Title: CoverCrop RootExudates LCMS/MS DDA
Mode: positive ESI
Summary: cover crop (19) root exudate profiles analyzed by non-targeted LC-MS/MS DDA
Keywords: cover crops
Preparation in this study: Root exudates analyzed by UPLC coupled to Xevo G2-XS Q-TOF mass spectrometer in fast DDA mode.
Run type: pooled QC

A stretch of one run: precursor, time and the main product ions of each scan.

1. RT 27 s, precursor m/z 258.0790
[211.091,5]; [172.118,6]; [166.065,7]; [141.070,6]; [140.077,8]; [127.070,7]; [125.000,66]; [122.064,3]; [112.966,3]; [105.111,4]; [104.118,17]; [104.107,100]; [98.989,12]; [97.078,5]; [87.102,4]; [86.098,9]; [86.090,6]; [78.032,3]

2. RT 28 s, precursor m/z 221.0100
[205.132,6]; [192.136,5]; [162.101,5]; [135.090,6]; [135.049,5]; [134.961,4]; [118.046,20]; [105.104,5]; [104.114,23]; [104.107,100]; [99.053,5]; [92.047,4]; [90.049,5]; [87.037,10]; [83.039,5]

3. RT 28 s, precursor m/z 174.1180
[156.140,11]; [116.111,4]; [116.104,3]; [114.092,4]; [98.097,100]; [96.086,3]; [96.081,4]; [94.065,3]; [81.070,9]; [79.055,14]; [77.038,2]; [70.067,10]; [59.048,3]

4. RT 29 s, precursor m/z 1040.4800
[1040.465,100]; [1023.489,3]; [1023.454,6]; [1022.487,3]; [1022.449,14]; [933.409,2]; [880.400,1]; [862.393,2]; [837.395,1]; [837.368,1]; [820.395,1]; [819.385,5]; [802.369,3]; [801.371,3]; [637.247,2]; [635.302,2]; [634.306,11]; [474.221,1]

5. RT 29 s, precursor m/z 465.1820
[448.157,2]; [363.163,2]; [304.160,4]; [303.159,100]; [285.147,3]; [250.115,3]; [235.112,12]; [235.102,6]; [208.105,5]; [203.156,3]; [203.139,2]; [188.090,6]; [117.079,3]; [116.113,2]; [116.070,7]; [98.070,4]; [98.059,14]

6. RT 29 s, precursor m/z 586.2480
[569.273,15]; [569.253,12]; [568.258,100]; [550.244,5]; [406.209,16]; [388.196,2]; [262.170,6]; [262.159,3]; [245.156,3]; [244.155,55]; [226.149,4]; [226.136,2]; [145.054,3]; [138.060,3]

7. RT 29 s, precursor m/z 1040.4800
[1040.467,100]; [1023.510,3]; [1023.457,8]; [1022.478,7]; [1022.435,8]; [838.407,4]; [838.389,3]; [820.387,3]; [819.384,6]; [819.350,2]; [802.380,3]; [801.367,5]; [784.354,4]; [652.335,2]; [635.324,3]; [635.291,2]; [634.306,27]; [474.211,2]

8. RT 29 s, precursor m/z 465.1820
[422.158,7]; [362.154,9]; [304.169,16]; [303.166,42]; [303.151,100]; [288.133,11]; [286.149,9]; [275.110,7]; [254.156,7]; [251.726,9]; [250.101,6]; [249.132,6]; [244.139,7]; [235.109,27]; [188.099,10]; [98.061,10]; [96.046,14]; [70.066,6]

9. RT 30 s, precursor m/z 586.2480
[586.247,3]; [569.274,12]; [569.252,8]; [568.259,100]; [550.251,4]; [406.212,11]; [406.193,4]; [262.165,5]; [245.160,4]; [244.155,50]

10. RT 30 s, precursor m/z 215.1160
[197.050,5]; [173.140,6]; [170.063,8]; [156.113,12]; [152.071,5]; [147.094,5]; [147.051,5]; [129.112,5]; [116.069,11]; [114.093,100]; [113.116,5]; [113.106,34]; [95.062,9]; [72.088,6]; [72.080,9]; [72.048,8]; [70.067,14]; [70.062,14]

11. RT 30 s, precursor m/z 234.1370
[216.101,11]; [188.119,12]; [174.149,45]; [167.107,11]; [156.138,15]; [147.051,19]; [147.042,31]; [138.054,13]; [132.090,12]; [132.071,13]; [132.065,14]; [119.052,46]; [119.045,17]; [102.050,12]; [101.061,44]; [101.054,11]; [98.103,22]; [98.097,100]

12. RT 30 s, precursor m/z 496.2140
[479.236,12]; [478.228,59]; [367.110,3]; [346.197,4]; [346.185,5]; [232.168,3]; [232.156,9]; [232.146,3]; [215.147,5]; [214.145,100]; [132.065,3]

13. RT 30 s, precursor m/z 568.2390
[551.261,19]; [551.241,8]; [550.250,100]; [550.226,14]; [406.201,17]; [388.202,9]; [352.163,6]; [313.084,7]; [262.164,27]; [245.155,23]; [244.169,12]; [244.153,80]; [228.160,7]; [226.148,22]; [208.137,9]; [178.124,43]; [127.046,9]; [112.111,6]

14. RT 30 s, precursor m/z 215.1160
[198.112,11]; [179.026,9]; [173.150,10]; [170.093,8]; [170.065,9]; [156.113,8]; [114.095,52]; [114.089,47]; [113.114,12]; [113.109,46]; [112.078,12]; [101.950,9]; [98.071,9]; [98.061,9]; [90.059,9]; [77.042,14]; [72.084,12]; [70.065,100]

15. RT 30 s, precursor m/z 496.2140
[479.254,4]; [479.230,13]; [478.229,100]; [438.235,4]; [395.145,2]; [368.138,3]; [346.196,5]; [346.181,11]; [232.157,19]; [215.157,6]; [215.144,8]; [214.156,17]; [214.143,95]; [196.130,2]; [141.095,2]; [115.042,2]; [81.065,2]

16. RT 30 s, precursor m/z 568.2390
[551.278,17]; [550.247,100]; [539.267,10]; [522.293,11]; [406.196,9]; [386.085,10]; [376.074,6]; [262.161,17]; [245.162,18]; [244.161,41]; [244.150,50]; [226.150,9]; [224.034,11]; [208.140,8]; [178.131,21]; [178.122,23]; [170.163,8]; [112.113,9]

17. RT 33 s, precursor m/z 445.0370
[427.075,4]; [366.946,11]; [362.847,4]; [351.003,15]; [293.162,4]; [254.005,5]; [253.993,4]; [253.079,4]; [253.010,22]; [252.998,100]; [241.158,4]; [225.012,6]; [216.127,7]; [213.090,4]; [209.005,3]; [191.002,5]; [130.056,10]; [109.028,4]

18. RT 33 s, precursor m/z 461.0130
[420.915,6]; [330.163,6]; [326.148,11]; [288.107,9]; [270.996,12]; [269.993,9]; [268.983,100]; [268.969,86]; [262.168,5]; [260.014,7]; [216.065,6]; [215.062,8]; [215.050,9]; [215.033,6]; [192.929,6]; [152.050,6]; [151.041,11]; [100.040,7]

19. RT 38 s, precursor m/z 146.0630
[103.958,8]; [98.061,9]; [91.056,9]; [88.041,5]; [87.049,27]; [87.044,100]; [86.066,64]; [86.059,93]; [69.036,58]; [68.985,7]; [68.050,5]; [56.048,5]

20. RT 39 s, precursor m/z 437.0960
[419.116,63]; [305.077,41]; [299.977,41]; [287.075,41]; [276.147,50]; [275.134,46]; [268.983,59]; [257.117,43]; [252.993,52]; [242.045,43]; [200.082,57]; [170.034,100]; [156.967,43]; [112.972,43]

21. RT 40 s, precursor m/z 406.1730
[352.155,5]; [344.105,4]; [269.068,12]; [245.154,4]; [244.154,100]; [241.079,4]; [231.013,8]; [225.074,4]; [215.057,43]; [215.038,12]; [214.042,5]; [171.059,7]; [171.048,25]; [153.042,13]; [129.042,4]; [127.043,7]; [86.063,5]; [85.083,4]

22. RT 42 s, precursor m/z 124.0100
[122.024,8]; [110.088,4]; [95.064,5]; [94.064,3]; [80.059,9]; [80.051,43]; [79.052,4]; [79.035,3]; [78.036,100]; [78.029,13]; [50.014,5]

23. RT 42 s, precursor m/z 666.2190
[648.224,46]; [587.235,18]; [570.187,43]; [534.180,19]; [517.742,19]; [429.154,83]; [429.143,30]; [429.084,29]; [327.081,19]; [307.121,32]; [289.077,29]; [259.091,27]; [163.071,45]; [163.063,100]; [162.081,18]; [145.052,25]; [101.881,22]; [99.042,19]

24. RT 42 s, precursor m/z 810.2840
[613.207,8]; [555.075,6]; [469.157,8]; [433.142,7]; [325.117,25]; [325.106,8]; [308.114,20]; [307.104,100]; [289.097,13]; [271.090,7]; [271.079,11]; [253.072,22]; [247.137,6]; [241.066,6]; [145.058,6]; [145.050,17]; [127.040,26]; [97.031,12]

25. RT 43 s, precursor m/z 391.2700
[301.061,7]; [244.042,9]; [239.729,7]; [204.033,21]; [202.066,7]; [201.148,14]; [200.148,100]; [192.162,86]; [183.139,12]; [183.106,13]; [182.143,36]; [182.132,13]; [174.148,36]; [160.100,16]; [142.098,11]; [102.014,9]; [98.099,6]; [95.051,6]

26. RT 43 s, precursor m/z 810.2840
[595.191,8]; [544.098,9]; [469.161,20]; [433.120,11]; [361.118,8]; [338.310,13]; [325.114,13]; [308.111,33]; [307.104,100]; [265.094,8]; [253.074,43]; [242.070,9]; [186.082,7]; [145.051,54]; [145.026,8]; [128.039,8]; [127.046,9]; [127.038,20]

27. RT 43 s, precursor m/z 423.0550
[406.213,60]; [359.080,4]; [329.007,6]; [270.989,6]; [262.161,9]; [244.155,76]; [241.140,6]; [237.041,7]; [231.019,100]; [226.148,11]; [213.026,5]; [213.009,28]; [187.037,14]; [187.027,9]; [154.973,7]; [154.964,15]; [133.018,6]; [110.976,5]

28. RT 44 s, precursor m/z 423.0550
[406.222,6]; [406.202,42]; [347.033,7]; [329.019,5]; [262.166,15]; [244.155,85]; [232.029,11]; [231.017,100]; [226.157,5]; [226.143,5]; [213.010,31]; [213.002,16]; [187.027,9]; [154.965,18]; [144.069,5]; [115.013,7]; [115.007,4]; [110.974,5]

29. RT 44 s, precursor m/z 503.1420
[488.149,100]; [338.034,21]; [329.005,29]; [306.099,19]; [304.980,29]; [294.007,26]; [268.996,20]; [268.978,23]; [267.030,24]; [253.005,19]; [222.019,22]; [216.060,41]; [215.053,20]; [197.097,28]; [163.063,37]; [146.089,20]; [145.060,22]; [133.958,19]

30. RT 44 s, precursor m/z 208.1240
[149.068,6]; [146.130,50]; [146.119,100]; [126.101,16]; [123.075,6]; [121.093,11]; [120.956,7]; [118.051,14]; [116.106,6]; [112.085,6]; [111.070,8]; [110.077,33]; [104.076,6]; [102.944,8]; [98.097,10]; [86.065,6]; [84.960,12]; [59.047,8]

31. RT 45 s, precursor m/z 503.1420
[434.764,82]; [410.037,93]; [404.148,71]; [399.730,79]; [399.279,79]; [358.067,86]; [323.118,68]; [320.055,89]; [312.039,75]; [311.024,71]; [293.070,71]; [253.013,68]; [244.994,71]; [214.844,79]; [197.033,100]; [149.026,64]; [145.048,64]; [130.050,64]

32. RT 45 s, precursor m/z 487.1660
[487.165,70]; [451.074,58]; [409.476,79]; [391.919,53]; [372.158,100]; [371.037,60]; [362.121,49]; [362.109,53]; [361.963,56]; [331.976,81]; [325.139,91]; [324.073,56]; [293.122,51]; [292.099,53]; [274.997,100]; [231.014,49]; [173.077,56]; [163.991,49]

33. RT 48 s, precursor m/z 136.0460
[107.073,6]; [107.065,8]; [107.059,6]; [95.052,6]; [93.056,7]; [92.053,31]; [91.055,100]; [89.042,7]; [80.053,10]; [77.037,18]; [65.043,7]; [53.036,6]

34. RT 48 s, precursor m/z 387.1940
[296.987,10]; [260.091,7]; [248.129,8]; [242.946,7]; [220.117,8]; [214.989,10]; [193.170,16]; [192.166,100]; [174.161,18]; [174.147,16]; [157.143,7]; [156.129,11]; [129.108,12]; [122.062,9]; [116.110,26]; [116.101,9]; [113.116,8]; [108.063,10]

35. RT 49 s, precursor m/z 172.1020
[144.141,19]; [138.099,18]; [136.127,15]; [136.117,24]; [120.082,15]; [114.101,61]; [114.092,100]; [113.104,19]; [113.080,37]; [106.049,14]; [96.083,44]; [94.066,18]; [84.959,14]; [84.044,17]; [82.067,48]; [81.054,19]; [72.082,54]; [70.064,38]

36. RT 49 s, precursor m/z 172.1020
[139.110,6]; [121.096,6]; [114.106,14]; [114.092,100]; [113.110,18]; [113.103,9]; [113.085,31]; [96.091,7]; [96.082,14]; [94.072,14]; [94.064,11]; [84.047,8]; [82.066,25]; [80.051,17]; [79.057,11]; [72.087,22]; [72.080,37]; [70.063,14]

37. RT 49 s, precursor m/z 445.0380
[392.078,5]; [351.016,5]; [314.109,8]; [306.117,5]; [303.095,5]; [293.154,5]; [268.976,6]; [254.003,7]; [253.014,32]; [253.001,100]; [250.002,12]; [220.053,4]; [215.053,4]; [179.955,5]; [152.071,5]; [152.057,7]; [151.984,6]; [150.973,6]

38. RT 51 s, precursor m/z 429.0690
[411.179,6]; [335.031,10]; [321.998,5]; [313.079,6]; [275.073,8]; [268.963,5]; [251.013,5]; [238.044,10]; [237.058,5]; [237.036,100]; [236.106,5]; [231.024,6]; [219.033,7]; [215.057,7]; [203.109,7]; [177.018,11]; [116.992,7]; [91.056,6]

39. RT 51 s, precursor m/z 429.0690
[371.155,6]; [328.124,4]; [310.085,5]; [293.116,4]; [270.122,5]; [268.010,4]; [265.189,5]; [255.012,5]; [252.998,13]; [238.057,12]; [237.039,100]; [220.041,6]; [219.029,6]; [152.049,4]; [130.995,6]; [129.059,5]; [126.020,4]; [86.101,6]

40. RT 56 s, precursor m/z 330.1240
[239.139,8]; [214.001,6]; [203.885,6]; [199.106,18]; [198.119,18]; [185.100,9]; [172.062,12]; [158.045,8]; [157.989,6]; [153.042,20]; [151.083,12]; [140.071,6]; [139.121,6]; [138.095,6]; [138.089,6]; [121.065,100]; [93.079,7]; [77.042,7]

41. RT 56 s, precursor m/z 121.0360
[106.065,2]; [103.062,10]; [103.055,16]; [94.040,3]; [91.054,25]; [78.046,4]; [77.039,100]

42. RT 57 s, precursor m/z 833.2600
[833.256,100]; [773.060,6]; [764.957,8]; [753.047,6]; [727.021,6]; [714.004,6]; [641.082,5]; [586.989,8]; [537.996,6]

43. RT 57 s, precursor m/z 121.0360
[103.051,18]; [102.046,9]; [94.040,6]; [91.060,14]; [91.053,67]; [78.046,16]; [77.043,67]; [77.038,100]; [65.039,17]

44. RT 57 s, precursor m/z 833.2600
[833.257,100]; [787.035,7]; [658.909,5]; [606.093,6]; [535.477,5]

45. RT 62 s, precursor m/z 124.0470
[122.065,10]; [110.038,11]; [109.058,17]; [109.053,15]; [108.051,15]; [107.084,9]; [96.084,20]; [96.079,18]; [96.066,9]; [94.070,32]; [94.065,63]; [82.070,12]; [82.065,10]; [81.064,62]; [81.056,64]; [80.057,16]; [80.050,100]; [77.040,56]

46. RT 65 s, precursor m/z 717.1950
[700.019,22]; [681.034,21]; [636.426,31]; [551.170,100]; [401.142,25]; [265.051,22]; [258.933,33]; [242.058,28]; [172.092,39]

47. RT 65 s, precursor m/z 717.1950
[672.037,34]; [619.959,31]; [557.909,34]; [551.174,40]; [551.160,31]; [533.178,31]; [399.067,45]; [376.213,100]; [229.157,38]

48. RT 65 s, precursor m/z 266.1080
[220.152,6]; [218.109,6]; [205.111,13]; [193.099,8]; [189.056,8]; [162.066,6]; [161.063,100]; [161.056,31]; [160.087,6]; [155.990,8]; [151.102,6]; [148.080,15]; [134.082,9]; [132.052,12]; [117.069,24]; [107.068,6]; [107.050,19]; [102.056,6]

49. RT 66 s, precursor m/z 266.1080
[221.162,9]; [189.052,7]; [185.042,5]; [168.089,8]; [161.058,100]; [156.897,8]; [152.081,7]; [149.027,8]; [147.049,5]; [143.018,7]; [138.060,10]; [136.087,14]; [136.065,6]; [124.077,5]; [117.069,24]; [107.060,8]; [106.068,6]; [85.033,8]

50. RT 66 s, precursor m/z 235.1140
[192.078,12]; [192.066,8]; [188.106,7]; [164.886,5]; [148.046,10]; [147.046,86]; [134.892,9]; [124.065,8]; [123.047,5]; [119.051,100]; [111.063,13]; [91.054,11]; [89.044,8]; [88.055,5]; [82.985,9]; [82.054,7]; [80.046,11]; [73.089,5]

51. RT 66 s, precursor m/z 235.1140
[190.111,10]; [175.067,13]; [161.061,14]; [148.047,13]; [147.047,90]; [146.064,15]; [138.059,11]; [132.043,10]; [126.031,14]; [121.021,8]; [119.052,100]; [119.045,22]; [118.095,12]; [110.091,8]; [106.072,19]; [105.072,10]; [84.048,10]; [83.067,8]

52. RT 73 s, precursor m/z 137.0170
[123.074,8]; [120.025,7]; [119.035,100]; [110.042,12]; [110.036,44]; [110.027,10]; [95.077,6]; [94.040,34]; [92.019,7]; [82.042,10]; [81.059,13]; [81.041,7]; [80.049,8]; [67.054,8]; [67.035,12]; [67.028,7]; [55.031,11]; [55.028,6]

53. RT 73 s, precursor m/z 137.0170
[120.086,6]; [120.042,12]; [120.034,11]; [120.023,9]; [119.037,100]; [110.040,22]; [110.032,9]; [109.055,7]; [108.063,5]; [94.039,31]; [93.013,6]; [93.009,9]; [92.025,24]; [91.066,5]; [83.027,8]; [82.043,4]; [55.938,23]; [55.932,8]

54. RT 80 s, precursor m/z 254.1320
[220.128,9]; [212.143,5]; [195.121,32]; [195.113,100]; [194.133,13]; [190.120,6]; [179.087,6]; [168.117,14]; [167.121,90]; [167.112,25]; [158.052,8]; [127.073,8]; [125.072,44]; [124.043,6]; [98.067,25]; [98.057,22]; [97.077,13]; [80.055,6]

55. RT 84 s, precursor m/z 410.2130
[354.915,6]; [339.026,6]; [321.116,6]; [293.165,100]; [276.144,6]; [275.153,18]; [257.134,6]; [249.041,6]; [237.027,10]; [236.137,5]; [173.136,6]; [172.098,5]; [170.117,6]; [147.043,42]; [129.111,7]; [121.049,6]; [119.050,6]; [118.094,18]

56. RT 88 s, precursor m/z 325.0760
[199.989,2]; [194.995,2]; [192.072,13]; [175.067,8]; [175.057,4]; [174.069,13]; [174.056,100]; [160.062,8]; [148.047,3]; [147.054,13]; [147.044,23]; [132.073,2]; [131.090,6]; [130.035,2]; [129.033,2]; [103.056,2]

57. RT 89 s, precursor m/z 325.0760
[308.234,2]; [261.088,4]; [244.301,3]; [192.066,3]; [175.066,11]; [175.055,3]; [174.055,100]; [160.060,3]; [148.056,4]; [147.049,16]; [147.042,7]

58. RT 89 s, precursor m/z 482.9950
[466.194,6]; [465.008,32]; [464.992,10]; [422.170,9]; [327.178,6]; [307.970,7]; [292.138,8]; [291.952,7]; [290.979,7]; [290.957,100]; [253.002,15]; [223.972,7]; [220.023,6]; [215.049,10]; [202.999,11]; [174.898,7]; [167.036,8]; [155.010,6]

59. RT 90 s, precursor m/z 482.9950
[465.022,30]; [406.961,30]; [388.955,6]; [377.016,8]; [362.990,6]; [362.964,12]; [355.163,9]; [308.980,6]; [308.969,9]; [307.970,16]; [303.106,6]; [291.972,11]; [291.964,26]; [290.958,100]; [274.932,7]; [238.029,6]; [237.042,28]; [237.029,11]

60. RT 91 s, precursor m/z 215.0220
[159.110,4]; [157.119,5]; [157.112,4]; [156.119,20]; [156.113,15]; [134.055,6]; [132.900,4]; [115.088,4]; [114.092,100]; [113.113,34]; [113.108,62]; [98.063,4]; [97.080,3]; [93.072,5]; [83.089,6]; [68.046,4]; [61.048,9]; [55.055,6]
